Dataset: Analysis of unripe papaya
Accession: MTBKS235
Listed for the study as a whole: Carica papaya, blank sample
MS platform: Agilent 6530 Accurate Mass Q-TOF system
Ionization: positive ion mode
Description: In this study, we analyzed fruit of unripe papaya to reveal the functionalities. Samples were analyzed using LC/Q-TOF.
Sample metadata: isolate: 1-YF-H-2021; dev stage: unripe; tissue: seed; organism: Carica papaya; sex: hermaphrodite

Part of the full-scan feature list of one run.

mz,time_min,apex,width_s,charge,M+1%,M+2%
130.968,3.22,1.3e3,3,-,-,-
247.127,3.23,1.4e3,5,-,-,-
151.095,3.23,1.8e3,6,-,-,-
180.087,3.24,2.0e3,7,-,-,-
213.980,3.25,1.2e3,6,-,-,-
182.030,3.25,2.8e3,5,-,-,-
168.052,3.25,2.2e3,1,-,-,-
203.139,3.26,2.7e3,5,-,-,-
200.075,3.26,1.4e3,6,-,-,-
156.980,3.26,1.3e3,6,-,-,-
129.021,3.27,1.4e3,6,-,-,-
128.025,3.28,1.3e3,18,-,-,-
113.964,3.28,1.2e3,8,-,-,-
922.010,3.29,2.3e3,8,-,-,-
139.963,3.29,1.2e3,2,-,-,-
143.001,3.30,2.4e3,24,-,-,-
189.123,3.30,1.5e3,4,-,-,-
264.143,3.31,1.4e3,4,-,-,-
140.954,3.31,1.2e3,6,-,-,-
133.062,3.32,1.5e3,21,-,-,-
152.037,3.33,1.3e3,6,-,-,-
129.021,3.33,1.2e3,6,-,-,-
348.130,3.34,1.7e3,2,-,-,-
348.134,3.37,1.5e3,6,-,-,-
149.952,3.38,2.6e3,42,-,-,-
261.145,3.40,1.4e3,2,-,-,-
153.036,3.40,1.5e3,14,-,-,-
130.966,3.43,1.8e3,35,-,-,-
261.147,3.43,2.5e3,6,-,-,-
261.143,3.45,2.0e3,1,-,-,-
129.020,3.46,1.4e3,10,-,-,-
146.081,3.47,2.9e3,6,-,-,-
152.035,3.48,1.4e3,11,-,-,-
130.084,3.48,1.3e3,5,-,-,-
86.060,3.48,1.5e3,6,-,-,-
140.956,3.49,1.4e3,10,-,-,-
203.001,3.49,1.6e3,13,-,-,-
128.072,3.49,1.3e3,10,-,-,-
151.951,3.50,1.7e3,2,-,-,-
215.140,3.52,1.6e3,4,-,-,-
217.018,3.53,1.2e3,3,-,-,-
309.096,3.53,2.2e3,3,-,-,-
215.137,3.54,1.5e3,5,-,-,-
182.980,3.54,1.6e3,17,-,-,-
309.093,3.55,2.3e3,8,1,21,-
180.085,3.55,1.3e3,8,-,-,-
153.949,3.55,1.3e3,24,-,-,-
168.050,3.56,3.2e3,38,-,-,-
146.039,3.56,1.2e3,5,-,-,-
147.074,3.56,1.6e3,6,-,-,-
152.034,3.57,1.4e3,6,-,-,-
163.033,3.57,1.6e3,8,-,-,-
355.084,3.57,2.0e3,7,1,29,-
128.025,3.60,1.4e3,23,-,-,-
203.139,3.62,2.1e3,7,-,-,-
140.953,3.62,1.3e3,10,-,-,-
143.002,3.64,2.3e3,7,-,-,-
175.975,3.64,1.3e3,18,-,-,-
189.120,3.65,1.3e3,2,-,-,-
202.999,3.66,1.4e3,7,-,-,-
189.124,3.67,1.8e3,5,-,-,-
128.954,3.67,1.4e3,5,-,-,-
111.010,3.70,2.1e3,30,-,-,-
129.023,3.74,1.4e3,4,-,-,-
133.063,3.75,1.2e3,6,-,-,-
169.048,3.76,1.3e3,1,-,-,-
140.955,3.77,1.2e3,11,-,-,-
223.988,3.78,1.4e3,17,-,-,-
922.010,3.79,1.3e3,14,-,-,-
152.039,3.79,1.2e3,2,-,-,-
171.029,3.79,2.8e3,8,-,-,-
111.010,3.80,2.3e3,45,-,-,-
152.035,3.81,1.2e3,2,-,-,-
202.999,3.82,1.3e3,13,-,-,-
130.966,3.82,1.8e3,37,-,-,-
153.029,3.83,1.2e3,3,-,-,-
182.977,3.84,1.7e3,2,-,-,-
272.185,3.84,2.0e3,8,-,-,-
169.044,3.85,1.2e3,2,-,-,-
252.123,3.85,2.7e3,6,-,-,-
182.979,3.90,2.0e3,10,-,-,-
128.952,3.90,1.6e3,14,-,-,-
84.045,3.93,1.5e3,7,-,-,-
175.974,3.94,1.3e3,12,-,-,-
252.123,3.97,1.3e3,7,-,-,-
152.034,3.99,1.6e3,4,-,-,-
152.037,3.99,1.4e3,5,-,-,-
96.961,4.01,1.6e3,36,-,-,-
223.990,4.01,1.3e3,4,-,-,-
129.021,4.05,1.6e3,27,-,-,-
130.084,4.06,1.3e3,9,-,-,-
203.000,4.09,1.4e3,7,-,-,-
128.952,4.11,1.2e3,3,-,-,-
182.981,4.13,1.9e3,4,-,-,-
182.976,4.14,1.5e3,2,-,-,-
128.951,4.17,1.3e3,3,-,-,-
140.954,4.19,1.2e3,23,-,-,-
158.001,4.19,2.0e3,60,-,-,-
270.132,4.20,3.5e3,19,-,-,-
180.136,4.26,2.7e3,9,-,-,-
228.157,4.26,1.3e3,5,-,-,-
153.948,4.29,1.4e3,15,-,-,-
223.988,4.30,1.4e3,7,-,-,-
185.064,4.31,1.2e3,2,-,-,-
185.061,4.32,1.2e3,2,-,-,-
152.035,4.33,1.4e3,14,-,-,-
153.032,4.42,1.4e3,16,-,-,-
158.001,4.43,1.9e3,17,-,-,-
182.980,4.43,1.6e3,7,-,-,-
130.965,4.44,1.7e3,18,-,-,-
217.154,4.45,2.4e3,6,-,-,-
130.965,4.48,1.7e3,3,-,-,-
175.974,4.48,1.3e3,23,-,-,-
217.151,4.48,2.4e3,2,-,-,-
140.955,4.52,1.3e3,11,-,-,-
129.020,4.53,1.3e3,9,-,-,-
223.987,4.53,1.5e3,13,-,-,-
152.035,4.54,1.4e3,15,-,-,-
145.047,4.55,1.9e3,6,-,-,-
182.977,4.55,1.7e3,12,-,-,-
153.032,4.56,1.4e3,11,-,-,-
128.025,4.58,1.3e3,14,-,-,-
157.998,4.59,1.7e3,1,-,-,-
270.131,4.60,2.8e3,33,-,-,-
153.948,4.65,1.7e3,20,-,-,-
96.961,4.65,1.6e3,58,-,-,-
130.965,4.67,1.8e3,43,-,-,-
129.020,4.71,1.5e3,12,-,-,-
175.974,4.72,1.2e3,18,-,-,-
140.952,4.72,1.2e3,7,-,-,-
158.001,4.73,1.9e3,9,-,-,-
152.035,4.74,1.4e3,16,-,-,-
182.978,4.75,1.7e3,11,-,-,-
223.986,4.75,1.4e3,8,-,-,-
310.125,4.76,2.6e3,9,-,-,-
270.129,4.81,2.0e3,2,-,-,-
143.001,4.86,2.7e3,72,-,-,-
182.981,4.86,1.6e3,1,-,-,-
204.027,4.86,1.4e3,3,-,-,-
182.976,4.88,1.7e3,3,-,-,-
371.062,4.88,1.3e3,9,-,-,-
310.128,4.89,2.2e3,2,-,-,-
310.125,4.90,2.4e3,4,-,-,-
129.021,4.90,1.4e3,8,-,-,-
182.544,4.90,1.2e3,8,-,-,-
128.951,4.91,1.5e3,46,-,-,-
153.031,4.91,1.4e3,25,-,-,-
175.975,4.91,1.3e3,15,-,-,-
191.050,4.91,1.2e3,5,-,-,-
370.065,4.93,1.8e3,13,-,-,-
182.547,4.93,1.6e3,6,-,-,-
329.139,4.93,2.0e3,18,-,-,-
318.116,4.93,1.7e3,12,-,-,-
385.041,4.93,1.4e3,10,-,-,-
190.536,4.94,1.2e3,4,-,-,-
121.029,4.97,1.9e3,13,-,-,-
170.033,4.97,1.3e3,3,-,-,-
310.126,4.97,1.9e3,23,-,-,-
128.025,4.97,1.3e3,3,-,-,-
153.948,4.98,1.5e3,16,-,-,-
143.000,4.99,2.3e3,9,-,-,-
182.977,4.99,1.4e3,3,-,-,-
185.062,5.01,1.2e3,11,-,-,-
153.948,5.07,1.4e3,11,-,-,-
182.979,5.09,1.8e3,3,-,-,-
129.020,5.09,1.3e3,13,-,-,-
128.024,5.12,1.6e3,12,-,-,-
182.979,5.14,1.5e3,5,-,-,-
272.183,5.16,3.6e3,17,-,-,-
158.000,5.19,2.1e3,29,-,-,-
270.132,5.21,1.5e3,9,-,-,-
182.976,5.21,1.4e3,2,-,-,-
229.160,5.23,1.3e3,7,-,-,-
182.979,5.24,1.7e3,6,-,-,-
158.002,5.26,1.7e3,2,-,-,-
128.951,5.28,1.6e3,31,-,-,-
130.965,5.32,1.8e3,17,-,-,-
223.986,5.34,1.3e3,26,-,-,-
329.137,5.35,1.2e3,1,-,-,-
129.019,5.38,1.4e3,13,-,-,-
140.956,5.39,1.3e3,1,-,-,-
182.981,5.40,1.7e3,4,-,-,-
96.960,5.43,1.7e3,41,-,-,-
250.115,5.43,1.3e3,8,-,-,-
125.985,5.43,4.0e3,353,-,-,-
152.035,5.43,1.9e3,12,-,-,-
121.083,5.47,4.0e3,10,-,-,-
175.975,5.48,1.4e3,5,-,-,-
131.048,5.49,2.3e3,13,-,-,-
149.055,5.49,1.7e3,11,-,-,-
144.064,5.49,1.6e3,8,-,-,-
149.058,5.50,2.1e3,3,-,-,-
168.085,5.51,1.8e3,14,-,-,-
182.977,5.54,1.6e3,6,-,-,-
151.948,5.55,2.1e3,143,-,-,-
158.000,5.56,2.2e3,26,-,-,-
129.021,5.56,1.6e3,11,-,-,-
175.975,5.63,1.2e3,10,-,-,-
182.974,5.65,1.4e3,2,-,-,-
182.979,5.66,1.5e3,4,-,-,-
